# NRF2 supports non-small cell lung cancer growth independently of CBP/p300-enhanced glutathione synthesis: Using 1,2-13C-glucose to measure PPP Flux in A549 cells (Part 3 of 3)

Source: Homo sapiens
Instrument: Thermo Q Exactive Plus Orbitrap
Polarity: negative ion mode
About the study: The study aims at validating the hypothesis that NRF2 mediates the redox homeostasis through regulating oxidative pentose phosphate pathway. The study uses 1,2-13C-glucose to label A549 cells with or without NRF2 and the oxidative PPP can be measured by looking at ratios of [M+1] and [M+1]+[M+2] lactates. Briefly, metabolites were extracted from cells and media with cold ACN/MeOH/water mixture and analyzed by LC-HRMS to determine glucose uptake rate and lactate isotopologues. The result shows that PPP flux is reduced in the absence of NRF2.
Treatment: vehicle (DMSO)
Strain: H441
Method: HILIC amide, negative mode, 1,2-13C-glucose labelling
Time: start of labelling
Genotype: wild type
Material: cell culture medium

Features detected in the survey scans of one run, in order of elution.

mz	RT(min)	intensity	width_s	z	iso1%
127.000	1.94	8.5e5	2	-	-
116.924	1.94	1.1e5	1	-	-
122.032	1.95	1.2e5	6	-	-
119.034	1.98	1.3e6	4	-	-
130.991	1.98	5.9e5	14	-	-
98.024	1.98	5.5e5	12	-	-
232.925	1.98	3.0e5	25	-	-
248.956	1.98	2.5e5	9	-	-
116.923	1.98	1.3e5	7	-	-
351.221	1.98	1.1e5	19	-	-
135.970	1.98	8.1e5	14	-	-
249.100	1.98	4.8e5	4	-	-
116.968	1.98	1.5e5	4	-	-
292.946	1.98	1.4e5	13	-	-
106.040	1.99	1.2e6	1	-	-
169.877	2.00	1.9e5	1	-	-
116.886	2.01	1.3e5	3	-	-
165.022	2.01	1.2e5	6	-	-
248.952	2.01	1.1e5	7	-	-
172.957	2.01	6.2e5	11	-	-
248.846	2.01	4.3e5	4	-	-
117.055	2.01	1.8e5	7	-	-
60.019	2.01	1.6e5	2	-	-
140.985	2.01	4.0e5	6	-	-
116.933	2.02	2.0e5	4	-	-
166.017	2.02	1.3e5	4	-	-
60.019	2.03	1.8e5	2	-	-
116.024	2.04	1.9e5	7	-	-
131.035	2.04	1.4e5	2	-	-
145.051	2.05	1.9e5	3	-	-
132.056	2.05	1.8e5	3	-	-
133.051	2.05	1.6e5	2	-	-
186.078	2.05	1.5e5	2	-	-
120.056	2.05	1.4e5	2	-	-
130.040	2.05	1.4e5	2	-	-
124.051	2.05	1.2e5	2	-	-
249.100	2.05	4.3e5	4	-	-
107.035	2.05	2.9e5	2	-	-
116.968	2.05	1.3e5	3	-	-
286.912	2.06	2.6e5	2	-	-
134.896	2.06	2.2e5	1	-	-
392.847	2.06	2.0e5	3	-	-
390.848	2.06	1.5e5	8	-	-
169.877	2.07	2.8e5	5	-	-
150.888	2.07	2.7e5	1	-	-
68.013	2.07	1.7e5	3	-	-
213.879	2.07	1.5e5	2	-	-
82.040	2.07	1.1e5	4	-	-
116.971	2.07	1.1e5	3	-	-
171.874	2.07	1.0e5	3	-	-
255.822	2.08	1.4e5	2	-	-
92.927	2.08	1.3e6	1	-	-
248.963	2.08	5.7e5	12	-	-
116.933	2.08	2.4e5	3	-	-
125.899	2.08	1.8e5	2	-	-
401.078	2.08	1.7e5	3	-	-
237.953	2.08	1.6e5	2	-	-
168.835	2.08	1.3e5	7	-	-
239.912	2.08	1.2e5	3	-	-
182.929	2.08	1.4e6	1	1	13
134.046	2.08	1.1e6	3	1	6
303.013	2.08	1.0e6	6	1	10
266.115	2.08	1.0e6	2	1	15
236.953	2.08	9.6e5	3	-	-
94.924	2.08	9.1e5	1	-	-
209.949	2.08	8.9e5	2	1	12
192.911	2.08	5.8e5	2	-	-
238.913	2.08	5.6e5	3	-	-
310.036	2.08	5.0e5	2	1	20
248.846	2.08	5.0e5	3	-	-
196.903	2.08	4.4e5	2	-	-
231.028	2.08	4.1e5	2	-	-
215.023	2.08	4.0e5	2	-	-
119.946	2.08	3.9e5	4	-	-
114.935	2.08	3.7e5	3	-	-
134.943	2.08	2.9e5	2	-	-
99.924	2.08	2.7e5	7	-	-
213.017	2.08	2.5e5	4	-	-
170.832	2.08	2.0e5	3	-	-
136.885	2.08	2.0e5	3	-	-
276.978	2.08	1.9e5	2	-	-
241.030	2.08	1.9e5	11	-	-
237.916	2.08	1.7e5	2	-	-
159.905	2.08	1.6e5	2	-	-
121.943	2.08	1.3e5	3	-	-
273.057	2.08	1.2e5	2	-	-
234.820	2.08	1.1e5	3	-	-
170.023	2.08	1.1e5	2	-	-
340.927	2.08	1.1e5	2	-	-
233.024	2.08	1.1e5	6	-	-
343.886	2.08	1.1e5	2	-	-
176.894	2.08	9.8e4	5	-	-
270.797	2.08	9.8e4	2	-	-
119.034	2.09	1.4e6	6	-	-
160.935	2.09	1.2e6	3	-	-
173.003	2.09	7.6e5	12	-	-
155.910	2.09	7.5e5	3	1	18
134.843	2.09	6.8e5	2	-	-
216.853	2.09	3.5e5	3	-	-
190.037	2.09	2.4e5	2	-	-
398.105	2.09	2.4e5	4	-	-
431.229	2.09	2.2e5	2	-	-
136.839	2.09	2.2e5	2	-	-
300.068	2.09	2.1e5	4	-	-
301.052	2.09	2.1e5	3	-	-
174.963	2.09	2.1e5	4	-	-
277.033	2.09	2.0e5	1	-	-
164.839	2.09	1.8e5	3	-	-
152.886	2.09	1.7e5	3	-	-
154.868	2.09	1.7e5	9	-	-
176.961	2.09	9.7e4	3	-	-
130.956	2.09	8.0e5	2	-	-
162.842	2.09	2.1e5	5	-	-
271.041	2.09	1.9e5	3	-	-
172.830	2.09	1.1e5	3	-	-
273.038	2.09	9.5e4	2	-	-
400.102	2.10	1.4e5	3	-	-
373.102	2.10	1.3e5	2	-	-
134.888	2.10	5.8e5	4	-	-
197.807	2.10	1.6e5	8	-	-
134.944	2.11	7.4e5	3	-	-
132.953	2.11	3.9e5	10	-	-
134.887	2.11	2.2e5	5	-	-
249.100	2.11	4.9e5	3	-	-
116.971	2.11	3.4e5	4	-	-
103.972	2.11	3.3e5	3	-	-
136.943	2.11	2.5e5	3	-	-
136.885	2.11	2.4e5	8	-	-
222.968	2.11	1.9e5	9	-	-
202.828	2.11	1.1e5	3	-	-
76.953	2.12	2.2e5	6	-	-
109.040	2.12	4.8e5	1	-	-
107.035	2.12	3.7e5	2	-	-
136.896	2.12	2.8e5	3	-	-
120.056	2.12	2.0e5	2	-	-
105.045	2.12	1.5e5	1	-	-
171.066	2.12	1.4e5	3	-	-
90.009	2.12	1.2e5	2	-	-
97.039	2.12	1.1e5	3	-	-
118.040	2.12	1.1e5	2	-	-
119.034	2.13	1.1e6	3	-	-
272.883	2.13	1.0e6	3	-	-
130.956	2.13	9.6e5	7	-	-
137.035	2.13	5.5e5	6	-	-
144.922	2.13	2.3e5	5	-	-
220.970	2.13	2.2e5	8	-	-
78.950	2.13	2.0e5	3	-	-
124.990	2.13	1.8e5	6	-	-
62.020	2.13	1.7e5	2	-	-
125.899	2.13	1.6e5	5	-	-
222.900	2.13	1.3e5	2	-	-
134.882	2.13	1.0e5	3	-	-
110.898	2.13	4.3e5	8	-	-
235.953	2.13	1.5e5	3	-	-
314.995	2.13	1.5e5	5	-	-
158.911	2.14	7.5e5	3	-	-
209.934	2.14	7.3e5	5	-	-
248.956	2.14	1.9e5	3	-	-
236.929	2.14	1.3e5	2	-	-
562.874	2.14	1.2e5	6	-	-
270.898	2.14	9.8e4	3	-	-
146.866	2.15	1.5e6	7	-	-
153.868	2.15	1.3e6	9	-	-
176.843	2.15	9.4e5	8	-	-
178.843	2.15	6.2e5	8	-	-
130.888	2.15	5.5e5	8	-	-
172.957	2.15	3.6e5	5	-	-
99.924	2.15	3.3e5	4	-	-
560.876	2.15	2.4e5	8	-	-
168.913	2.15	2.2e5	7	-	-
336.899	2.15	1.4e5	4	-	-
174.839	2.15	1.4e5	6	-	-
101.933	2.15	1.1e5	5	-	-
155.865	2.15	8.6e5	9	-	-
134.888	2.15	5.1e5	4	-	-
312.909	2.15	4.0e5	4	1	28
118.899	2.15	3.3e5	9	-	-
116.971	2.15	3.0e5	2	-	-
211.931	2.15	2.9e5	4	-	-
212.928	2.15	2.0e5	5	-	-
70.945	2.15	1.4e5	6	-	-
276.932	2.15	1.1e5	5	-	-
72.942	2.16	1.4e5	5	-	-
107.035	2.16	1.7e5	2	-	-
160.841	2.16	1.0e5	4	-	-
278.975	2.16	1.0e5	6	-	-
254.939	2.17	1.7e5	6	-	-
172.842	2.17	1.3e5	6	-	-
142.943	2.17	1.0e5	4	-	-
144.869	2.17	1.4e6	3	-	-
119.034	2.17	1.1e6	2	-	-
330.919	2.17	6.9e5	3	1	19
159.938	2.17	5.2e5	6	1	10
248.846	2.17	4.3e5	6	-	-
258.921	2.17	2.4e5	4	-	-
259.936	2.17	2.1e5	6	-	-
276.978	2.17	1.9e5	6	-	-
314.905	2.17	1.9e5	4	-	-
250.945	2.17	1.7e5	3	-	-
252.979	2.17	1.5e5	5	-	-
350.868	2.17	1.5e5	6	-	-
234.931	2.17	1.0e5	3	-	-
346.872	2.18	8.9e5	8	-	-
132.867	2.18	8.5e5	7	-	-
348.870	2.18	6.5e5	7	-	-
134.843	2.18	5.9e5	5	-	-
180.840	2.18	5.4e5	8	-	-
134.864	2.18	4.9e5	7	-	-
116.971	2.18	2.8e5	4	-	-
136.862	2.18	2.7e5	7	-	-
156.944	2.18	2.4e5	3	-	-
137.939	2.18	1.9e5	5	-	-
329.923	2.18	1.4e5	4	-	-
197.957	2.18	1.1e5	5	-	-
311.912	2.18	1.1e5	2	-	-
251.945	2.18	9.8e4	4	-	-
148.863	2.18	5.1e5	6	-	-
252.941	2.19	3.7e5	6	-	-
250.982	2.19	3.2e5	6	-	-
268.902	2.19	1.5e5	4	-	-
287.912	2.19	1.4e5	2	-	-
159.942	2.19	1.1e5	4	-	-
197.154	2.19	1.0e5	4	-	-
286.912	2.19	9.9e5	5	-	-
100.932	2.19	7.6e5	5	-	-
108.901	2.19	5.9e5	7	-	-
257.939	2.19	5.1e5	6	-	-
232.925	2.19	4.8e5	2	-	-
288.909	2.19	4.0e5	5	-	-
198.954	2.19	3.7e5	6	-	-
178.839	2.19	3.6e5	7	-	-
369.870	2.19	1.3e5	5	-	-
154.946	2.19	1.2e5	5	-	-
176.894	2.19	9.6e4	4	-	-
471.943	2.19	4.0e5	6	-	-
367.873	2.19	3.4e5	8	-	-
321.024	2.19	2.0e5	3	-	-
125.899	2.19	1.6e5	5	-	-
170.910	2.19	1.5e5	2	-	-
128.891	2.20	5.5e5	8	-	-
96.921	2.20	4.6e5	8	-	-
348.899	2.20	4.0e5	4	1	15
169.833	2.20	1.5e6	5	-	-
119.034	2.20	1.2e6	2	-	-
192.958	2.20	3.4e5	10	-	-
103.972	2.20	3.2e5	2	-	-
136.943	2.20	3.1e5	2	-	-
136.885	2.20	2.9e5	2	-	-
136.886	2.20	2.2e5	2	-	-
136.841	2.20	1.5e5	1	-	-
152.883	2.20	1.4e5	2	-	-
176.961	2.20	1.0e5	2	-	-
262.784	2.20	9.9e4	2	-	-
160.935	2.21	1.5e6	2	-	-
167.836	2.21	1.3e6	5	-	-
138.889	2.21	1.1e6	4	-	-
171.831	2.21	7.0e5	11	-	-
155.910	2.21	6.7e5	2	-	-
238.913	2.21	6.3e5	3	-	-
150.889	2.21	6.1e5	4	-	-
248.986	2.21	5.7e5	10	-	-
157.907	2.21	5.2e5	3	-	-
249.100	2.21	5.1e5	4	-	-
371.105	2.21	3.8e5	3	-	-
99.924	2.21	3.7e5	4	-	-
275.036	2.21	3.4e5	5	-	-
248.990	2.21	2.5e5	9	-	-
161.935	2.21	1.9e5	2	-	-
116.933	2.21	1.7e5	2	-	-
342.078	2.21	1.7e5	3	-	-
173.828	2.21	1.6e5	7	-	-
204.825	2.21	1.4e5	8	-	-
120.896	2.21	1.4e5	9	-	-
156.042	2.21	1.4e5	4	-	-
156.865	2.21	1.3e5	9	-	-
280.938	2.21	1.2e5	3	-	-
106.040	2.21	1.5e6	1	-	-
310.036	2.21	4.9e5	3	1	14
190.036	2.21	2.7e5	3	-	-
159.905	2.21	1.9e5	2	-	-
157.862	2.21	1.7e5	6	-	-
327.067	2.21	1.5e5	2	-	-
217.853	2.21	1.2e5	4	-	-
295.085	2.21	1.1e5	3	-	-
112.014	2.21	1.1e5	4	-	-
234.820	2.21	1.0e5	2	-	-
262.989	2.21	9.5e4	7	-	-
182.929	2.22	1.3e6	2	1	14
209.949	2.22	8.1e5	2	-	-
248.987	2.22	6.3e5	22	-	-
130.991	2.22	5.3e5	2	-	-
196.903	2.22	4.9e5	2	-	-
119.946	2.22	3.2e5	9	-	-
175.001	2.22	3.2e5	11	-	-
174.963	2.22	3.1e5	2	-	-
316.890	2.22	3.0e5	3	-	-
243.046	2.22	2.0e5	6	-	-
237.916	2.22	1.7e5	3	-	-
255.822	2.22	1.5e5	3	-	-
121.943	2.22	1.4e5	3	-	-
401.078	2.22	1.4e5	2	-	-
96.969	2.22	1.4e5	3	-	-
239.913	2.22	1.2e5	3	-	-
187.047	2.22	1.2e5	2	-	-
181.061	2.22	1.2e5	2	-	-
191.049	2.23	9.7e4	3	-	-
136.898	2.23	3.1e5	1	-	-
129.018	2.23	1.2e5	5	-	-
216.853	2.23	5.7e5	3	-	-
248.846	2.23	4.8e5	4	-	-
69.008	2.23	2.1e5	6	-	-
293.176	2.23	1.5e5	3	-	-
257.819	2.23	1.3e5	3	-	-
125.899	2.23	1.2e5	3	-	-
213.879	2.24	1.5e5	3	-	-
134.945	2.25	1.2e5	4	-	-
294.831	2.25	1.1e5	3	-	-
161.913	2.26	4.5e5	28	-	-
249.100	2.26	3.9e5	4	-	-
248.956	2.26	2.4e5	26	-	-
116.968	2.26	1.3e5	3	-	-
101.034	2.26	1.1e5	4	-	-
392.847	2.27	1.5e5	11	-	-
106.040	2.27	5.6e5	1	-	-
116.923	2.27	1.1e5	3	-	-
383.881	2.29	3.2e5	21	-	-
248.846	2.30	4.6e5	3	-	-
169.877	2.30	3.5e5	7	-	-
116.886	2.30	1.5e5	3	-	-
243.160	2.30	1.3e5	3	-	-
125.899	2.30	1.1e5	2	-	-
99.925	2.30	2.5e5	2	-	-
390.847	2.31	1.3e5	8	-	-
126.904	2.31	1.0e5	8	-	-
279.039	2.31	1.0e5	5	-	-
119.034	2.33	1.3e6	4	-	-
106.040	2.33	9.4e5	2	-	-
115.003	2.33	1.4e5	8	-	-
114.933	2.33	1.0e6	7	-	-
134.046	2.33	7.1e5	2	-	-
249.100	2.33	4.5e5	6	-	-
248.991	2.33	2.0e5	13	-	-
169.992	2.33	1.9e5	23	-	-
135.030	2.33	1.4e5	4	-	-
125.899	2.33	1.0e5	4	-	-
60.019	2.33	2.0e5	4	-	-
119.034	2.34	1.5e6	1	-	-
248.843	2.34	3.0e5	2	1	15
99.924	2.34	2.3e5	1	-	-
213.982	2.34	1.3e5	25	-	-
134.046	2.35	6.6e5	4	-	-
60.031	2.36	1.3e5	3	-	-
126.904	2.37	1.2e5	3	-	-
112.050	2.37	3.7e5	5	-	-
116.923	2.38	1.2e5	1	-	-
99.924	2.39	2.0e5	3	-	-
116.933	2.40	2.5e5	3	-	-
381.882	2.40	3.3e5	28	-	-
135.970	2.41	9.0e5	76	-	-
134.046	2.41	7.1e5	2	-	-
248.963	2.41	5.4e5	10	-	-
248.846	2.41	4.1e5	4	-	-
99.925	2.41	2.8e5	10	-	-
116.886	2.41	1.8e5	3	-	-
153.868	2.41	2.2e5	2	-	-
255.822	2.41	1.9e5	2	-	-
257.819	2.41	1.7e5	2	-	-
155.865	2.41	1.4e5	4	-	-
213.879	2.41	1.3e5	1	-	-
125.899	2.41	1.2e5	2	-	-
169.123	2.41	1.1e5	2	-	-
248.952	2.41	1.1e5	7	-	-
106.040	2.41	5.2e5	1	-	-
92.927	2.41	1.9e5	2	-	-
222.090	2.41	1.4e5	4	-	-
138.889	2.41	1.1e5	3	-	-
223.020	2.41	1.1e5	3	-	-
97.040	2.41	9.6e4	18	-	-
66.017	2.42	1.4e5	25	-	-
119.034	2.43	1.3e6	1	-	-
286.039	2.43	1.8e5	4	-	-
116.923	2.43	1.4e5	4	-	-
249.100	2.43	3.8e5	3	-	-
116.968	2.43	1.6e5	4	-	-
134.046	2.44	7.9e5	3	-	-
216.981	2.44	3.2e5	4	-	-
123.055	2.44	2.9e5	35	-	-
180.839	2.44	1.5e5	4	-	-
119.034	2.45	1.5e6	1	-	-
248.847	2.46	3.5e5	6	-	-
116.886	2.46	1.6e5	3	-	-
69.008	2.47	2.8e5	52	-	-
116.923	2.47	1.5e5	6	-	-
125.899	2.48	1.1e5	4	-	-
91.029	2.48	6.5e5	26	-	-
107.035	2.48	2.1e5	1	-	-
105.045	2.48	1.5e5	1	-	-
120.056	2.48	1.1e5	2	-	-
118.040	2.48	1.1e5	2	-	-
142.040	2.48	9.6e4	1	-	-
